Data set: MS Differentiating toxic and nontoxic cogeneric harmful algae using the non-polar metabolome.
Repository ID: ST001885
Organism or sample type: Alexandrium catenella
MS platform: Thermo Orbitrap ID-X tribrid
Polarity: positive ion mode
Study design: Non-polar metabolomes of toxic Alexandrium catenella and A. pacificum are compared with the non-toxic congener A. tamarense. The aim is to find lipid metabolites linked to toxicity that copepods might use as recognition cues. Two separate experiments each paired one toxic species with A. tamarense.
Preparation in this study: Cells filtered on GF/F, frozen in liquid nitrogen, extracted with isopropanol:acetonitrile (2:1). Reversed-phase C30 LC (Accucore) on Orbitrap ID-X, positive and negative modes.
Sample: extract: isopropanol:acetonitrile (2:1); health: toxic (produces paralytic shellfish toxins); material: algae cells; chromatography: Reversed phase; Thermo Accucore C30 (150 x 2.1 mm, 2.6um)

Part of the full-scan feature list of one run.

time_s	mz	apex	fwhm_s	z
205	1212.213	1.3e6	4	1
205	835.641	1.3e6	4	1
205	787.692	1.1e6	6	1
205	754.583	5.9e5	4	1
205	512.551	4.5e5	4	-
205	859.539	9.6e5	4	1
205	455.468	6.7e5	5	1
205	977.839	4.1e5	4	1
206	748.572	2.3e6	6	1
207	405.213	9.9e5	13	-
207	576.483	4.0e5	4	1
207	857.625	2.3e6	3	1
207	1256.736	6.3e5	4	1
207	413.266	4.4e5	6	-
208	956.638	2.4e6	3	1
208	871.533	1.1e6	3	1
208	780.620	1.1e6	3	1
208	670.504	7.4e5	4	1
208	800.567	6.7e5	3	2
208	650.536	6.2e5	6	-
208	478.389	5.8e5	3	1
208	416.373	4.4e5	5	-
208	492.405	4.3e5	6	-
208	866.578	3.9e6	4	1
208	764.604	2.9e6	4	1
208	824.604	2.4e6	4	1
208	780.599	1.9e6	3	1
208	760.573	9.4e5	3	1
208	626.535	6.9e5	5	1
208	642.473	6.5e5	4	1
208	811.461	5.4e5	3	1
209	894.609	5.9e5	4	1
209	605.478	5.5e5	6	1
209	654.509	4.0e5	6	1
209	844.630	3.9e5	3	-
209	724.572	3.0e6	4	1
209	678.509	2.2e6	4	1
209	626.478	1.4e6	4	1
209	938.672	1.2e6	6	1
209	581.478	4.8e5	3	-
209	943.662	4.1e5	4	1
209	832.557	3.9e5	6	-
209	856.630	3.9e5	4	-
210	789.479	2.3e6	7	1
210	1668.072	6.3e5	4	1
210	1651.045	6.1e5	4	1
210	598.504	5.5e5	4	1
210	686.557	4.3e5	4	1
210	1585.067	2.2e6	4	1
210	1551.015	1.6e6	4	1
210	812.555	1.3e6	5	1
210	1685.099	1.3e6	3	1
210	1568.041	1.0e6	4	1
210	1585.569	9.0e5	4	2
210	624.462	8.4e5	7	1
210	690.531	7.2e5	4	1
210	1588.073	4.3e5	3	1
211	889.511	5.4e5	6	1
211	854.602	4.9e5	6	1
211	1685.599	4.7e5	3	2
211	1210.813	4.6e5	4	1
211	1635.083	4.6e5	3	2
212	698.557	2.1e6	4	1
212	710.557	1.8e6	3	1
212	794.578	1.2e6	4	1
212	894.667	5.9e5	3	1
212	859.649	5.3e5	7	-
212	788.526	4.9e5	4	-
212	792.562	6.0e5	4	1
212	716.546	5.6e5	4	1
212	952.687	4.7e5	6	1
212	1256.897	4.6e5	3	1
212	983.574	4.3e5	3	1
213	930.615	1.0e6	4	1
213	828.656	1.0e6	3	1
213	812.604	9.1e5	7	-
213	874.619	7.4e5	3	1
213	771.502	5.8e5	3	-
213	674.536	4.4e5	3	-
213	652.494	4.0e5	3	-
214	1099.639	1.6e6	4	1
214	736.594	7.2e5	5	1
214	842.578	6.7e5	3	-
214	808.049	6.4e5	5	-
215	639.494	3.1e6	4	1
215	794.561	1.3e6	3	-
215	173.448	1.3e6	3	-
215	813.608	7.0e5	7	-
215	770.593	6.7e5	6	1
215	656.521	1.6e6	6	1
215	793.558	1.6e6	4	-
215	957.634	1.2e6	2	-
215	956.631	1.1e6	3	-
215	518.478	6.0e5	4	-
215	661.477	5.3e5	3	-
216	883.533	1.5e6	2	1
216	173.449	1.2e6	3	-
216	762.528	1.0e6	4	1
216	905.515	1.0e6	4	-
216	821.270	5.7e5	5	-
216	800.603	5.3e5	6	-
217	490.447	3.4e6	4	1
217	626.478	9.8e5	4	1
217	859.589	4.0e5	3	-
217	623.504	1.1e6	3	-
217	867.594	6.9e5	6	1
217	352.357	5.6e5	3	-
218	947.621	4.9e5	6	-
218	650.557	4.8e5	3	-
218	700.551	4.2e5	4	-
218	1636.096	3.9e5	3	-
218	576.466	2.3e6	4	1
218	770.578	5.0e5	3	-
219	774.549	4.2e6	4	1
219	747.502	2.0e6	3	1
219	618.513	1.4e6	4	1
219	748.549	1.3e6	4	1
219	553.390	1.3e6	4	-
219	1495.085	1.1e6	3	1
219	632.528	8.8e5	4	1
219	1256.897	1.8e6	3	1
219	1036.618	8.0e5	3	1
220	698.499	1.3e6	4	1
220	726.531	1.1e6	4	1
220	966.682	1.0e6	4	1
220	768.578	1.0e6	4	1
220	392.288	4.6e5	10	-
220	726.567	4.4e5	4	1
220	782.593	4.2e5	3	1
220	657.449	1.9e6	3	1
220	680.525	1.4e6	4	1
220	886.571	5.0e5	5	1
220	892.594	4.6e5	4	-
220	624.462	4.3e5	4	1
221	740.604	9.9e5	4	1
221	1232.736	9.7e5	6	1
221	405.213	7.5e5	14	-
221	786.625	4.7e5	4	1
221	411.431	4.9e5	4	1
221	801.607	3.9e5	4	-
222	1066.813	9.1e5	5	1
222	478.389	8.8e5	8	-
222	692.567	7.3e5	4	1
222	726.588	4.6e5	4	1
223	703.505	9.0e5	4	1
223	640.588	5.0e5	4	1
223	865.638	4.6e5	3	1
223	492.405	4.5e5	8	-
223	1339.909	4.3e5	3	1
223	1015.600	4.1e5	4	1
223	821.589	1.3e6	4	-
223	413.266	4.9e5	11	1
223	697.423	4.5e5	5	1
224	810.540	9.2e5	4	1
224	416.373	5.2e5	10	-
224	1149.654	4.5e5	4	1
224	1144.699	2.1e6	4	1
224	436.342	1.2e6	9	1
225	798.588	2.2e6	6	1
225	766.547	7.9e5	6	1
225	771.502	6.4e5	4	1
225	835.560	4.3e5	4	1
225	717.526	8.8e5	4	1
225	924.693	6.7e5	6	1
226	797.518	1.3e6	4	1
226	675.492	1.2e6	4	-
226	624.462	6.3e5	3	1
226	1044.668	3.9e5	4	1
226	698.568	4.7e5	3	1
226	636.520	4.4e5	4	-
227	937.586	4.2e6	3	1
227	670.537	4.0e6	6	1
227	792.563	2.1e6	7	1
227	858.645	1.2e6	10	1
227	956.637	6.1e5	3	1
227	712.572	6.0e5	3	1
227	960.662	4.0e5	2	-
228	628.494	2.0e6	4	1
228	842.650	8.0e5	3	1
228	902.614	5.0e5	3	1
228	830.672	5.0e5	3	1
228	784.558	4.1e5	4	-
228	1070.683	1.1e6	7	1
229	882.613	4.6e5	2	-
229	795.574	1.7e6	6	-
230	809.588	3.8e6	6	1
230	1612.194	1.1e6	4	2
230	200.276	5.9e5	6	-
230	807.083	1.7e6	4	-
230	794.203	1.6e6	4	-
230	173.449	1.6e6	6	-
230	738.528	1.3e6	6	1
230	576.462	1.1e6	7	-
230	808.098	1.0e6	4	-
230	795.191	8.9e5	4	-
230	1851.252	6.5e5	6	-
230	200.277	5.5e5	5	-
231	173.448	1.7e6	6	-
231	1223.386	5.8e5	5	2
231	692.531	1.4e6	6	1
231	549.488	4.8e5	8	-
231	838.560	4.4e5	10	-
232	1622.182	2.8e6	6	1
232	1500.168	1.7e6	3	1
232	796.577	8.6e5	7	-
232	923.680	8.4e5	6	-
232	1222.885	8.0e5	5	1
232	747.517	6.0e5	2	-
233	396.420	4.0e6	6	1
233	575.503	6.7e5	4	-
233	1481.069	3.4e6	3	1
233	1627.218	1.1e6	2	-
233	773.575	4.1e5	7	-
234	928.636	3.0e6	4	1
234	840.635	2.3e6	4	1
234	728.567	1.3e6	3	-
234	652.980	1.2e6	3	-
234	446.420	1.1e6	4	-
234	782.593	9.5e5	4	-
234	890.573	1.1e6	2	1
234	823.087	7.1e5	4	-
235	768.578	1.5e6	4	1
235	745.502	8.7e5	3	1
235	718.547	3.9e5	3	-
235	726.530	1.3e6	5	1
235	573.488	1.2e6	4	1
235	767.484	7.6e5	4	1
235	858.645	6.3e5	6	1
236	726.588	2.5e6	4	1
236	814.583	1.4e6	4	2
236	552.462	8.7e5	4	1
236	683.465	5.8e5	4	1
236	706.541	7.2e5	4	1
236	768.562	4.7e5	6	1
237	816.635	7.1e5	3	1
237	861.510	4.5e5	6	1
237	839.528	1.9e6	4	1
237	712.572	1.6e6	4	1
237	987.601	1.4e6	4	1
237	675.492	1.4e6	4	1
237	698.568	1.3e6	4	1
237	405.213	6.7e5	41	-
237	1096.699	5.4e5	4	1
237	437.345	4.3e5	4	-
238	516.462	3.0e6	4	1
238	952.666	2.5e6	4	1
238	471.404	1.6e6	4	1
238	488.431	1.4e6	4	1
238	862.604	5.4e5	4	1
239	806.569	3.2e6	4	1
239	493.386	7.0e5	4	1
239	558.509	6.5e5	4	1
239	832.585	3.2e6	5	1
239	895.844	6.4e5	3	1
239	734.542	5.8e5	5	1
239	798.646	5.7e5	4	1
239	822.609	5.0e5	4	1
240	752.567	1.9e6	4	1
240	522.597	1.1e6	4	1
240	562.504	6.9e5	4	1
240	816.727	6.7e5	6	1
240	919.558	5.5e5	7	1
240	774.549	4.4e5	4	1
240	470.504	2.9e6	6	1
240	799.533	2.1e6	4	1
240	936.991	9.9e5	4	1
240	654.509	6.8e5	4	1
241	941.527	2.9e6	4	1
241	447.428	2.4e6	5	1
241	469.484	1.8e6	6	1
241	871.868	1.2e6	3	1
241	498.536	1.2e6	5	1
241	1365.966	9.3e5	4	1
241	786.588	6.8e5	5	1
241	860.588	1.6e6	4	1
241	815.724	1.2e6	6	-
241	882.615	7.7e5	4	1
241	625.551	7.0e5	4	1
241	1007.873	4.7e5	3	1
241	1454.074	4.1e5	4	1
242	578.478	1.3e6	4	1
242	471.508	7.5e5	3	-
242	822.586	7.2e5	7	-
242	583.433	5.8e5	4	1
242	633.449	4.0e5	4	1
242	754.583	1.4e6	4	1
242	744.562	1.0e6	5	1
242	628.494	1.0e6	5	1
243	809.589	2.1e6	5	1
243	908.631	9.6e5	4	1
243	749.518	5.6e5	4	1
244	760.557	1.1e6	4	1
244	852.635	1.0e6	5	1
244	998.289	5.5e5	4	1
245	1194.818	1.2e6	3	1
245	654.567	8.5e5	5	1
245	1222.849	5.0e5	3	1
245	944.718	4.6e5	4	1
245	752.604	2.2e6	4	1
246	817.511	1.3e6	5	1
246	655.526	4.9e5	6	1
246	570.488	9.6e5	4	1
246	448.451	8.6e5	4	1
246	694.496	6.5e5	4	1
246	839.493	6.5e5	5	1
246	610.481	6.4e5	4	1
246	786.573	4.9e5	5	1
246	840.587	4.1e5	3	1
246	676.491	3.9e5	6	1
247	588.499	2.4e6	4	1
247	708.512	6.6e5	5	1
247	904.581	4.9e5	5	1
247	672.552	4.8e5	4	1
247	451.462	7.1e5	4	1
247	1130.820	6.8e5	5	1
247	579.510	5.1e5	5	1
248	732.556	3.3e6	4	1
248	709.480	3.3e6	4	1
248	731.536	4.8e5	4	1
249	794.578	2.1e6	4	-
249	799.533	9.0e5	4	-
249	780.562	2.5e6	4	1
249	566.478	1.6e6	6	1
250	838.571	1.6e6	5	1
250	778.547	7.9e5	4	1
250	891.563	5.2e5	4	1
250	815.623	4.2e5	6	-
251	712.584	2.6e6	5	1
251	800.529	1.7e6	4	1
251	667.526	1.2e6	5	1
251	684.552	9.8e5	5	1
251	864.586	6.8e5	5	1
251	689.508	4.2e6	6	1
251	790.539	1.4e6	4	1
252	958.677	2.1e6	4	1
252	930.645	2.1e6	4	1
252	1000.724	1.9e6	4	1
252	1014.739	1.2e6	5	1
252	425.447	2.4e6	4	1
252	512.551	1.1e6	4	1
252	820.594	7.2e5	4	1
252	526.567	6.2e5	5	1
252	935.601	6.0e5	4	1
252	764.625	4.1e5	4	1
253	766.583	4.4e6	4	1
253	788.565	1.2e6	4	1
253	934.646	6.4e5	4	1
253	748.572	4.0e5	4	1
254	764.544	1.5e6	4	1
254	1134.839	5.0e5	5	1
255	802.619	1.3e6	4	1
255	714.588	7.9e5	4	1
255	518.478	6.1e5	4	1
256	609.449	1.3e6	4	1
256	632.525	5.3e5	4	1
256	604.494	2.4e6	4	1
256	784.630	1.1e6	5	1
257	685.480	3.2e6	4	1
257	775.533	3.1e6	4	1
257	708.556	2.5e6	4	1
257	1094.844	2.3e6	5	1
257	798.609	5.3e5	4	1
257	707.536	4.2e5	4	1
258	602.514	1.5e6	6	1
258	768.635	1.3e6	4	1
258	810.573	7.0e5	4	1
258	554.478	6.4e5	5	1
258	584.504	5.8e5	5	1
258	624.496	5.3e5	6	1
258	827.599	4.6e5	4	1
259	436.342	1.4e6	30	-
259	1260.767	1.1e6	6	1
260	413.266	5.9e5	22	1
261	668.619	9.8e5	4	1
262	680.557	5.2e5	5	1
262	437.345	4.8e5	30	-
262	722.605	3.9e5	5	1
262	478.389	1.3e6	34	1
262	707.605	4.4e5	5	1
263	935.553	5.1e5	8	1
263	757.552	1.1e6	5	1
263	416.373	5.8e5	32	-
263	1448.002	4.8e5	3	1
264	894.682	9.1e5	4	1
264	751.470	8.5e5	5	1
264	800.588	8.0e5	4	1
265	792.590	9.8e5	4	1
265	492.405	6.4e5	45	-
265	1114.791	4.1e5	4	1
265	1002.739	6.3e5	4	1
265	1297.955	6.0e5	4	1
265	960.692	5.4e5	4	1
265	392.288	5.1e5	48	1
266	592.650	1.1e6	4	1
266	635.572	8.8e5	5	1
266	932.661	7.4e5	7	1
266	563.467	7.1e5	6	-
266	677.619	5.3e5	4	1
266	1016.755	4.5e5	4	1
266	1325.003	4.0e5	4	1
